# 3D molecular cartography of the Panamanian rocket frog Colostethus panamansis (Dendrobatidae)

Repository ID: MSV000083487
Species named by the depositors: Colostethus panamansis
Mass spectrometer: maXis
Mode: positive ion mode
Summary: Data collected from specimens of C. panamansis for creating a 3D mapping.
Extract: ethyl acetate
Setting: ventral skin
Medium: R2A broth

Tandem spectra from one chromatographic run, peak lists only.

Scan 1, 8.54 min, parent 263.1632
103.0641[10%], 116.0808[21%]
120.0916[100%], 121.0950[8%]
129.1083[5%], 130.0711[2%]
154.0688[2%], 166.1024[5%]
217.1537[4%]

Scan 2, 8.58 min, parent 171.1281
98.1050[6%], 113.0424[4%]
115.0635[25%], 116.0677[11%]
124.0906[5%], 130.0718[3%]
142.0736[14%], 143.0833[3%]
145.0890[4%], 146.0749[3%]
168.0834[24%], 168.8480[4%]
169.0915[100%]

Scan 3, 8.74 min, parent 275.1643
97.0884[7%], 103.0618[4%]
105.0799[7%], 107.0586[5%]
109.1401[5%], 117.0673[8%]
118.0779[5%], 120.0912[93%]
120.1216[5%], 121.0936[14%]
130.0791[13%], 132.0927[100%]
133.0939[10%], 133.1694[4%]
144.1163[5%], 146.0737[22%]
147.0624[8%], 148.0849[6%]
150.1033[13%], 159.1006[4%]
160.0906[4%], 178.1003[14%]
180.1157[4%], 183.1370[4%]
186.1080[16%], 188.1202[4%]
201.1546[13%], 212.1208[5%]
213.1047[4%], 228.1522[5%]
229.1592[7%], 230.1657[5%]
231.1334[32%], 247.1717[4%]
259.1332[9%], 275.1639[41%]

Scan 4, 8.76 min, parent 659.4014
120.0912[12%], 141.1143[20%]
152.0726[3%], 169.1126[36%]
183.1299[2%], 183.1624[2%]
199.1264[22%], 200.1298[3%]
201.1429[3%], 217.1533[9%]
227.1237[37%], 228.1279[7%]
229.1389[14%], 229.1726[2%]
230.1405[2%], 245.1483[11%]
246.1561[2%], 247.1513[10%]
298.1812[6%], 316.1996[9%]
326.2007[6%], 344.2133[100%]
345.2191[15%], 346.2214[2%]
374.2092[4%], 413.2581[4%]
491.2928[10%], 492.2990[4%]
542.3160[4%], 543.3157[3%]
588.3575[7%], 589.3579[2%]
659.4023[31%]

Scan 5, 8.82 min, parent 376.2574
102.0644[5%], 120.0916[54%]
121.0947[3%], 126.0706[4%]
132.1115[3%], 136.0860[6%]
137.0935[3%], 149.0378[4%]
149.0714[3%], 156.0908[5%]
158.1090[3%], 166.0683[8%]
166.1012[13%], 169.1503[5%]
181.1474[4%], 183.1301[4%]
183.1650[7%], 184.1258[3%]
187.1203[3%], 200.1235[3%]
201.1388[3%], 210.1405[3%]
211.1634[7%], 216.1086[3%]
217.1544[16%], 229.1753[91%]
230.1781[9%], 233.1539[4%]
261.1483[10%], 263.1630[100%]
264.1632[19%], 271.1648[3%]
315.2019[6%], 322.1982[3%]
360.2302[3%], 376.2527[5%]

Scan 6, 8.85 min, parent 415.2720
110.0776[7%], 120.0911[7%]
125.0831[8%], 130.0732[9%]
142.0959[6%], 146.0672[6%]
153.0793[9%], 159.1049[27%]
160.1133[8%], 165.0373[31%]
166.0378[7%], 169.0746[6%]
170.0746[40%], 183.1302[16%]
183.1648[24%], 187.1225[12%]
188.0890[34%], 189.1034[57%]
197.1501[15%], 199.1107[6%]
201.1446[15%], 205.1121[22%]
206.1197[8%], 211.1635[6%]
225.1822[7%], 229.1431[7%]
229.1726[28%], 239.1008[6%]
284.1628[6%], 301.1559[6%]
301.1786[6%], 302.1776[100%]
303.1838[20%], 311.1718[10%]
351.1399[6%], 415.2769[10%]

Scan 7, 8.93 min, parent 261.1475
107.0590[51%], 108.0633[12%]
108.0886[5%], 113.0823[11%]
114.0994[6%], 117.0659[7%]
119.0586[10%], 120.0917[22%]
121.0695[6%], 129.1110[6%]
130.0818[7%], 133.0799[16%]
133.1080[6%], 135.0811[12%]
136.0877[100%], 141.0048[6%]
148.0919[9%], 148.1295[5%]
149.1243[7%], 157.1143[9%]
158.1073[9%], 161.1077[6%]
170.0825[6%], 170.1110[10%]
171.1086[7%], 173.1085[6%]
178.9972[5%], 190.1387[65%]
191.1427[6%], 215.1341[6%]
234.1611[7%], 235.1597[8%]
241.0228[6%], 243.1422[7%]
251.1685[6%], 261.1493[9%]

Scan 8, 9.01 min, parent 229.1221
100.0476[3%], 108.0936[3%]
110.0657[2%], 113.1133[2%]
114.0962[2%], 117.0766[2%]
121.0691[3%], 124.1291[2%]
125.0835[46%], 129.0689[3%]
135.1011[3%], 137.0833[4%]
138.0991[4%], 140.0359[3%]
142.0771[2%], 143.0932[2%]
144.0917[2%], 153.1161[23%]
153.1529[2%], 154.1322[3%]
162.0674[2%], 166.0914[2%]
167.0539[3%], 168.1017[4%]
169.0767[4%], 181.1132[100%]
182.1153[24%], 183.1170[2%]
186.1225[3%], 186.9479[2%]
187.1492[2%], 199.9702[2%]
201.9633[3%], 214.0753[21%]
215.0856[3%], 227.1642[3%]

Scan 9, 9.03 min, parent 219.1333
100.0492[4%], 101.0299[6%]
103.0645[27%], 105.0788[9%]
105.1417[7%], 106.0713[5%]
107.0605[6%], 113.0441[16%]
117.0674[3%], 120.0914[100%]
121.0924[3%], 127.0629[5%]
129.0802[15%], 130.0610[4%]
132.0673[3%], 138.0144[4%]
146.1086[24%], 147.1094[10%]
154.1100[4%], 158.0997[5%]
172.1202[4%], 174.0684[10%]
189.0729[4%], 190.9823[6%]
204.0374[3%]

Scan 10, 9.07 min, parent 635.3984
98.0691[2%], 120.0935[2%]
126.0655[3%], 130.0643[3%]
136.0737[6%], 181.1148[3%]
183.1646[5%], 195.1286[2%]
197.1567[3%], 199.1318[4%]
201.1406[2%], 209.1108[4%]
211.1648[4%], 217.1377[58%]
218.1392[2%], 227.1179[2%]
268.1867[2%], 294.2078[4%]
296.1887[9%], 297.1919[4%]
314.1993[100%], 315.2032[13%]
316.2080[4%], 348.1017[5%]
391.2613[2%], 419.2731[4%]
420.2718[2%], 427.2973[4%]

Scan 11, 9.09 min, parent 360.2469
115.0653[3%], 129.1096[5%]
130.0675[7%], 132.1142[4%]
138.1025[9%], 142.0760[3%]
147.0947[4%], 149.0824[4%]
150.0612[3%], 152.0722[3%]
154.0828[3%], 155.1117[4%]
155.1317[16%], 156.1201[3%]
158.0692[3%], 165.1108[3%]
166.1031[3%], 167.0979[6%]
169.0985[8%], 181.1103[8%]
183.1236[13%], 184.1128[14%]
185.0694[5%], 189.0920[3%]
195.1429[4%], 201.1402[100%]
202.1434[7%], 211.1330[7%]
211.1614[7%], 226.1430[3%]
229.1410[3%], 236.9559[4%]
244.1561[4%], 245.1524[3%]
249.1058[8%], 341.2723[5%]

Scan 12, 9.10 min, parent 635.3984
120.0787[4%], 120.0926[5%]
121.0951[4%], 127.0990[3%]
136.0738[12%], 148.0737[4%]
181.1143[12%], 183.1701[7%]
189.1058[6%], 195.1320[9%]
197.1475[5%], 199.1200[7%]
209.1100[4%], 211.1202[4%]
211.1595[8%], 215.1551[4%]
217.1384[76%], 218.1419[7%]
224.1085[4%], 243.1534[3%]
254.1752[3%], 263.1731[4%]
268.1726[5%], 277.1628[5%]
294.2047[4%], 296.1893[13%]
312.1759[4%], 314.1985[100%]
315.2046[15%], 316.2063[5%]
336.1855[5%], 348.1070[7%]
391.2661[4%], 419.2722[8%]
427.2911[6%], 615.3252[4%]

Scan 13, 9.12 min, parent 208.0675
107.0447[11%], 108.0301[16%]
108.0491[8%], 109.0261[7%]
114.1043[6%], 115.0454[8%]
119.0445[25%], 122.0469[12%]
128.0567[9%], 134.0572[17%]
135.0407[34%], 137.0454[7%]
140.0595[6%], 144.0625[8%]
146.9208[7%], 147.0483[8%]
152.0721[10%], 153.0502[6%]
154.0838[8%], 154.9474[6%]
162.0555[42%], 163.0412[22%]
163.0725[12%], 164.0691[21%]
165.0569[35%], 172.0546[6%]
179.1358[14%], 180.0331[6%]
180.0670[100%], 181.0574[9%]
181.1503[6%], 183.1292[7%]
190.0519[26%], 191.0507[10%]
191.1236[8%], 208.0642[45%]

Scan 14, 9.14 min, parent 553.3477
133.0731[5%], 181.1126[10%]
182.1169[3%], 183.1280[2%]
197.1465[7%], 209.1102[10%]
210.1168[3%], 211.1643[5%]
213.1057[17%], 229.1745[2%]
230.1348[100%], 231.1355[9%]
329.2100[3%]

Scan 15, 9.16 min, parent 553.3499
133.0784[5%], 183.1368[3%]
197.1534[2%], 211.1692[2%]
213.1145[18%], 230.1434[100%]
231.1461[12%]

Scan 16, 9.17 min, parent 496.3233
141.0862[3%], 155.0961[3%]
156.0863[2%], 169.0819[8%]
183.1017[21%], 183.1731[100%]
184.1017[2%], 184.1754[9%]
211.1724[7%], 231.1913[3%]
238.1529[14%], 240.1982[3%]
253.1482[4%], 266.1483[94%]
267.1513[13%], 283.1798[3%]
328.2659[5%], 351.2502[94%]
352.2515[19%], 353.2558[3%]
379.2460[13%], 450.3253[2%]

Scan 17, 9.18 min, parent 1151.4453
230.1448[8%], 348.1168[33%]
349.1218[6%], 496.3365[5%]
518.3256[7%], 575.3519[5%]
1009.4678[4%], 1059.4475[4%]
1070.4623[6%], 1071.4749[13%]
1072.4921[8%], 1080.4385[4%]
1087.4518[11%], 1087.4910[11%]
1088.4769[19%], 1089.4844[37%]
1090.4779[19%], 1091.5026[14%]
1097.4347[7%], 1098.4684[4%]
1099.4554[6%], 1105.5192[8%]
1106.4932[7%], 1107.4894[36%]
1108.4921[35%], 1109.4990[10%]
1115.4698[33%], 1116.4741[23%]
1117.4625[9%], 1131.4961[14%]
1132.4657[19%], 1133.4772[100%]
1134.4872[61%], 1135.4835[23%]
1136.4823[13%], 1149.4935[29%]

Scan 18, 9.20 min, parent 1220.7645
271.1653[11%], 315.2123[13%]
348.1174[100%], 349.1211[21%]
382.2510[11%], 442.3241[13%]
469.2709[12%], 483.3051[13%]
498.3170[11%], 499.3599[11%]
501.2979[17%], 513.3096[13%]
586.4005[13%], 596.3752[24%]
614.4059[22%], 615.3607[14%]
650.4106[15%], 668.4146[16%]
685.4363[24%], 686.4489[12%]
689.8574[11%], 725.4785[13%]
742.4654[29%], 823.5478[22%]
841.5532[66%], 842.5616[37%]
843.5659[13%], 936.6601[12%]
937.6190[12%], 954.6583[55%]
955.6159[18%], 1055.7144[24%]
1056.7152[17%], 1151.4742[10%]
1202.8065[13%], 1203.8231[15%]

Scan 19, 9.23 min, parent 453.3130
120.0947[3%], 132.1135[13%]
136.0892[3%], 154.0868[3%]
183.1632[10%], 194.0839[6%]
195.0894[2%], 197.1464[19%]
198.1510[2%], 211.1632[100%]
212.1073[3%], 212.1673[12%]
222.0874[2%], 240.0952[4%]
243.1561[12%], 245.1503[14%]
265.1403[3%]

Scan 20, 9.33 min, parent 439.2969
116.0815[8%], 127.0499[4%]
134.0573[3%], 136.0805[4%]
138.1083[4%], 145.0468[4%]
179.0854[4%], 180.0567[4%]
181.0793[4%], 181.1187[4%]
183.0913[5%], 183.1286[42%]
183.1655[6%], 184.1331[4%]
184.1744[4%], 186.1085[5%]
190.0919[4%], 195.0935[3%]
197.1096[3%], 197.1470[5%]
211.1245[5%], 221.0537[4%]
229.1767[100%], 230.1792[11%]
233.1469[4%], 245.1545[4%]
284.1212[8%], 287.1122[4%]
293.1411[4%], 302.1093[4%]
309.1504[5%], 310.0908[4%]
345.8527[4%], 392.2791[5%]
394.1917[5%], 422.2649[5%]

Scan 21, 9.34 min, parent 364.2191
97.0385[4%], 98.0697[6%]
103.0625[4%], 112.0952[5%]
119.0570[4%], 120.0929[17%]
126.0640[8%], 136.9434[4%]
137.0913[5%], 150.0922[5%]
151.1292[4%], 152.0710[100%]
160.0405[5%], 164.0724[4%]
165.0096[9%], 170.0986[9%]
171.1028[4%], 178.1187[5%]
183.1305[4%], 186.1057[6%]
203.0121[4%], 205.0979[5%]
217.1629[4%], 231.1349[15%]
238.1208[5%], 245.1473[10%]
250.1467[4%], 251.1205[10%]
254.9998[6%], 256.1376[4%]
259.2589[5%], 265.1433[9%]
286.1344[4%], 292.1612[5%]
330.2078[5%], 364.2193[17%]

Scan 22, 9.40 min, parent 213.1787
97.0728[5%], 98.1007[4%]
103.0671[4%], 105.0757[6%]
113.0438[8%], 114.1023[10%]
123.0737[4%], 123.1244[4%]
126.0995[7%], 127.0116[3%]
129.0803[4%], 131.0939[6%]
139.0904[3%], 140.1552[100%]
141.1564[7%], 153.0622[5%]
154.0865[4%], 160.1289[4%]
167.0742[6%], 167.1374[3%]
167.1695[3%], 168.1518[6%]
169.1596[3%], 170.1097[3%]
185.1830[15%], 186.1908[3%]
188.1221[3%], 195.1046[3%]
207.0792[4%], 209.1424[3%]
211.1671[10%], 213.1824[11%]

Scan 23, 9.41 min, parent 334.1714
96.0586[6%], 109.0750[9%]
115.0985[5%], 120.0922[100%]
121.0941[20%], 123.0586[7%]
125.0777[4%], 141.0825[6%]
142.0970[4%], 145.0762[4%]
152.0673[7%], 153.0526[4%]
164.0926[4%], 166.1051[7%]
166.2021[5%], 167.0978[4%]
169.0712[5%], 177.1089[5%]
186.1090[25%], 193.1266[7%]
203.1307[5%], 209.0559[4%]
217.0804[4%], 225.0613[4%]
227.0776[4%], 229.1003[4%]
231.1343[55%], 243.1017[4%]
248.1462[5%], 269.1399[4%]
270.1752[6%], 273.1369[5%]
287.1529[6%], 305.1605[8%]
317.1293[4%], 334.1685[4%]

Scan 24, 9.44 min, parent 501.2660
102.0659[30%], 120.0877[5%]
130.0620[30%], 141.0777[6%]
145.0732[6%], 148.0742[12%]
151.1561[5%], 156.0986[8%]
167.1019[7%], 168.0915[9%]
173.1470[9%], 176.0641[5%]
186.1095[8%], 195.0892[7%]
197.1448[100%], 199.1499[7%]
213.1092[14%], 215.1583[8%]
225.1431[18%], 241.1030[56%]
242.1142[14%], 243.1100[54%]
243.1511[10%], 245.1310[6%]
250.0425[5%], 259.1160[88%]
261.0814[5%], 265.1218[6%]
286.1734[5%], 288.1469[5%]
299.1161[5%], 315.0687[5%]
326.1945[8%], 355.1912[7%]
374.2211[5%], 453.2218[6%]

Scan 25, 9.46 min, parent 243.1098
118.0760[4%], 120.0859[2%]
130.0789[6%], 131.0807[4%]
145.0896[15%], 146.0956[3%]
157.0801[4%], 170.0888[22%]
172.1029[100%], 173.1064[13%]
182.0905[3%], 190.1190[5%]
197.1018[4%], 197.1447[5%]
198.0845[65%], 198.1249[3%]
199.0902[10%], 200.1017[8%]
216.0982[75%], 217.1006[11%]
243.1114[56%]

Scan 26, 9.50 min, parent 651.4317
120.0897[9%], 126.0659[5%]
136.0721[8%], 183.1650[20%]
195.1270[11%], 197.1417[8%]
199.1253[4%], 211.1645[29%]
225.1408[5%], 227.1246[5%]
233.1630[8%], 239.1570[7%]
268.2272[6%], 280.2264[31%]
281.2319[11%], 308.2256[12%]
309.2303[10%], 312.2171[12%]
322.2049[30%], 323.1998[7%]
326.2368[9%], 330.2355[24%]
337.1419[5%], 365.2802[5%]
392.2271[5%], 409.2754[9%]
419.2782[7%], 427.2943[100%]
428.2999[41%], 429.3025[8%]
430.2917[5%], 504.3730[7%]
532.3578[5%], 633.4131[6%]
634.4284[5%], 649.3461[7%]

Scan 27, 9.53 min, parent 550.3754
102.0626[6%], 120.0900[8%]
129.0613[9%], 136.0914[7%]
152.0725[7%], 155.0939[12%]
166.0612[7%], 167.1353[9%]
170.0596[7%], 173.1069[7%]
183.1661[45%], 184.1682[10%]
195.1327[7%], 197.1490[16%]
199.0866[8%], 208.0964[7%]
211.1670[35%], 225.1474[12%]
229.1404[9%], 229.1737[100%]
230.1745[11%], 231.1208[10%]
231.1511[8%], 239.1574[22%]
291.1551[6%], 305.1254[7%]
310.1410[6%], 322.2046[71%]
322.2558[6%], 323.2071[7%]
325.2203[7%], 326.2358[98%]
327.2393[11%], 337.2560[6%]
404.1959[6%], 487.3092[6%]

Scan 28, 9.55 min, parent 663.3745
127.0477[4%], 133.0936[5%]
136.0833[5%], 159.1024[5%]
183.1625[6%], 195.0891[8%]
211.0728[5%], 212.1797[5%]
213.0399[4%], 231.1337[5%]
241.1033[5%], 241.1507[5%]
241.1962[5%], 245.1516[7%]
246.1454[5%], 285.1909[4%]
308.1744[7%], 311.1720[7%]
365.1605[4%], 378.2355[5%]
385.1880[4%], 398.2001[6%]
403.2338[4%], 408.2250[5%]
435.2653[6%], 453.1389[4%]
494.2683[7%], 520.2117[4%]
522.2741[4%], 550.2836[5%]
560.3360[18%], 588.3441[7%]
606.3325[4%], 607.3525[5%]
622.0760[11%], 663.3740[100%]

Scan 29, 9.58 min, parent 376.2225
103.0098[4%], 103.0712[5%]
104.0620[4%], 116.0795[4%]
119.1015[4%], 120.0911[100%]
121.0954[17%], 135.0936[60%]
136.0935[5%], 138.1034[18%]
145.0467[4%], 146.0750[4%]
147.1592[3%], 149.0730[3%]
150.0745[5%], 151.1290[4%]
155.1318[6%], 166.1002[31%]
167.1028[7%], 181.1153[4%]
183.1294[72%], 184.1287[5%]
195.1235[3%], 209.1351[38%]
211.1294[3%], 215.0205[3%]
219.0813[3%], 231.1288[7%]
258.1634[3%], 259.1814[3%]
261.1351[4%], 265.1437[8%]
287.1087[3%], 326.7782[3%]
359.0793[3%], 374.1968[3%]

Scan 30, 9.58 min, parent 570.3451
136.0885[3%], 183.1297[6%]
195.1321[5%], 196.1338[3%]
197.1481[2%], 217.1510[3%]
225.1428[7%], 263.1636[89%]
264.1671[14%], 265.1708[2%]
308.1846[5%], 360.2247[100%]
361.2283[19%], 362.2335[3%]

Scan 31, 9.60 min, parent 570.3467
120.0900[3%], 126.0647[3%]
136.0716[6%], 136.0885[6%]
167.1363[3%], 183.1306[5%]
195.1309[9%], 217.1483[3%]
225.1531[4%], 244.1362[2%]
263.1641[100%], 264.1207[2%]
264.1672[17%], 265.1790[3%]
308.1931[5%], 309.1864[2%]
342.2080[2%], 360.2268[91%]
361.2283[23%], 362.2332[3%]

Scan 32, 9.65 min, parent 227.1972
95.0918[7%], 97.0906[6%]
98.1049[23%], 99.0262[6%]
99.1034[6%], 108.0581[9%]
110.0741[8%], 110.1125[8%]
111.0489[7%], 112.1192[7%]
113.0440[10%], 114.1013[40%]
124.0899[7%], 125.0845[6%]
126.1032[9%], 134.1078[12%]
140.0685[7%], 143.0733[6%]
150.9686[6%], 153.1024[11%]
153.1493[6%], 154.1723[100%]
155.1791[13%], 164.1557[7%]
167.0781[17%], 181.0871[6%]
181.1481[5%], 182.1686[56%]
183.1733[12%], 185.0911[10%]
186.1434[7%], 197.1806[5%]
199.1961[24%], 212.0326[6%]
212.0550[10%], 224.1627[8%]

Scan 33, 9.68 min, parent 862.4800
166.0989[11%], 169.1495[29%]
170.1553[3%], 181.1116[3%]
197.1467[17%], 198.1481[2%]
209.1107[8%], 217.1621[2%]
247.1340[3%], 263.1636[100%]
264.1666[11%], 265.1746[3%]
275.1257[2%], 277.1464[2%]
298.2099[8%], 299.1978[2%]
326.2018[54%], 327.2065[9%]
372.1911[40%], 373.1974[8%]
374.2049[8%], 392.2241[8%]
443.2719[21%], 444.2697[7%]
471.2702[21%], 472.2742[8%]
570.3486[4%], 571.3459[2%]
572.3299[3%], 588.3615[6%]
589.3464[5%], 600.3279[18%]
601.3131[5%]

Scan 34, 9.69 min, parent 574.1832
97.0366[10%], 104.0552[5%]
120.0890[7%], 136.0743[100%]
137.0771[14%], 147.1269[6%]
173.1075[7%], 185.1128[4%]
192.0333[4%], 193.1276[5%]
201.1423[8%], 203.1194[5%]
213.1236[5%], 227.0863[12%]
229.0873[6%], 230.0917[9%]
239.2020[4%], 263.1575[11%]
277.1378[6%], 284.1601[5%]
299.1206[6%], 312.2140[4%]
313.3055[7%], 328.1729[5%]
329.0682[6%], 342.1196[4%]
360.1281[4%], 365.2271[7%]
367.2579[4%], 368.1832[7%]
371.1974[5%], 412.2939[4%]
417.1882[7%], 439.1173[6%]
561.2976[4%], 572.0962[6%]

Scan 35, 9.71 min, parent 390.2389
102.0611[3%], 103.0604[5%]
120.0909[100%], 121.0935[6%]
131.0516[4%], 132.1104[13%]
133.1151[3%], 143.1011[4%]
145.1686[4%], 149.0927[3%]
151.0753[4%], 155.0911[3%]
157.0977[3%], 158.1272[4%]
163.1620[3%], 171.0914[4%]
178.1063[4%], 180.1457[4%]
186.1072[20%], 189.1131[6%]
199.1275[3%], 200.1388[3%]
203.1359[3%], 204.0364[4%]
229.1264[3%], 230.0614[4%]
231.1341[64%], 232.1371[7%]
233.1616[3%], 234.1778[3%]
251.2139[3%], 279.1924[8%]
290.1403[3%], 331.1248[3%]
348.1889[3%], 373.2246[4%]

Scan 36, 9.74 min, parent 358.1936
96.0556[7%], 100.9771[7%]
120.0915[16%], 129.0791[10%]
131.1019[8%], 134.0539[16%]
139.0852[7%], 141.0788[16%]
145.0567[8%], 152.1232[13%]
163.0927[6%], 171.0663[9%]
171.1001[7%], 174.0886[6%]
179.0468[6%], 179.0722[7%]
181.1363[9%], 189.0707[6%]
196.0908[6%], 197.1469[100%]
198.1498[24%], 205.0669[7%]
205.0919[7%], 209.1499[9%]
215.0646[6%], 222.0417[8%]
237.1228[8%], 245.0423[6%]
247.1598[12%], 256.0892[9%]
275.1353[7%], 292.2860[8%]
310.8802[7%], 313.2296[10%]
316.2068[9%], 339.2272[6%]

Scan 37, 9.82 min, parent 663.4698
112.0898[2%], 113.1448[2%]
163.0787[2%], 183.1645[21%]
183.2288[2%], 184.1635[3%]
184.1835[3%], 197.1432[3%]
207.0135[2%], 211.1628[5%]
225.1043[2%], 227.1344[3%]
229.0666[2%], 229.1754[100%]
229.2108[4%], 230.1815[13%]
231.1861[2%], 239.1635[6%]
240.1687[2%], 286.1796[2%]
288.1508[3%], 294.2100[3%]
322.2053[32%], 323.2043[9%]
325.0754[2%], 327.1627[3%]
340.1931[3%], 344.1495[3%]
370.1602[2%], 380.1837[3%]
392.2151[2%], 404.1801[3%]
407.3034[3%], 435.2899[2%]
439.3295[3%], 622.0900[12%]

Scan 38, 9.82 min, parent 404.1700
97.0389[7%], 98.9933[7%]
101.0297[3%], 103.0487[3%]
107.0922[3%], 109.0599[3%]
115.0511[2%], 136.0740[100%]
136.1131[2%], 137.0214[3%]
137.0768[3%], 144.0209[2%]
155.1267[2%], 159.1027[2%]
165.0077[13%], 166.1079[4%]
167.0892[3%], 170.0751[2%]
171.0327[4%], 172.1016[3%]
176.0721[3%], 177.1184[3%]
178.0615[2%], 180.1194[2%]
188.0126[3%], 189.0831[2%]
190.1052[2%], 200.1375[2%]
213.0382[18%], 213.1219[2%]
222.1261[2%], 237.1319[3%]
245.1524[4%], 276.0688[2%]
276.2455[2%], 344.2453[3%]

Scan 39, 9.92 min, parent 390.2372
96.0526[4%], 100.0864[6%]
103.0633[5%], 113.0670[5%]
116.0898[5%], 116.9231[4%]
116.9831[5%], 119.0573[4%]
120.0912[100%], 121.0944[10%]
129.0821[7%], 141.0738[7%]
149.0702[11%], 150.1078[5%]
160.0971[5%], 163.1223[4%]
166.1041[32%], 169.0573[4%]
182.0996[7%], 183.8286[4%]
197.0838[5%], 197.1476[39%]
209.2129[5%], 223.0789[8%]
226.0816[4%], 228.1335[5%]
229.1498[4%], 231.1324[5%]
236.0625[4%], 243.1764[6%]
246.1441[4%], 249.2150[5%]
251.8234[4%], 298.1778[4%]
344.2076[5%], 373.3381[5%]

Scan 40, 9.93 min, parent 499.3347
101.0852[6%], 113.1139[6%]
120.0889[8%], 129.1152[7%]
130.1115[6%], 131.0603[6%]
140.1623[7%], 141.1133[7%]
166.0997[5%], 177.0108[6%]
185.1497[6%], 201.1427[6%]
202.0983[7%], 206.1385[6%]
223.0873[6%], 226.2017[9%]
233.0966[6%], 237.1437[7%]
239.0189[6%], 244.1563[7%]
249.0701[6%], 250.0884[7%]
256.1738[6%], 260.1303[8%]
267.1243[6%], 283.0867[8%]
321.2446[6%], 323.2139[7%]
356.1756[6%], 368.1337[6%]
381.2199[5%], 391.1541[5%]
404.2089[8%], 410.0809[6%]
411.1960[6%], 499.3371[100%]
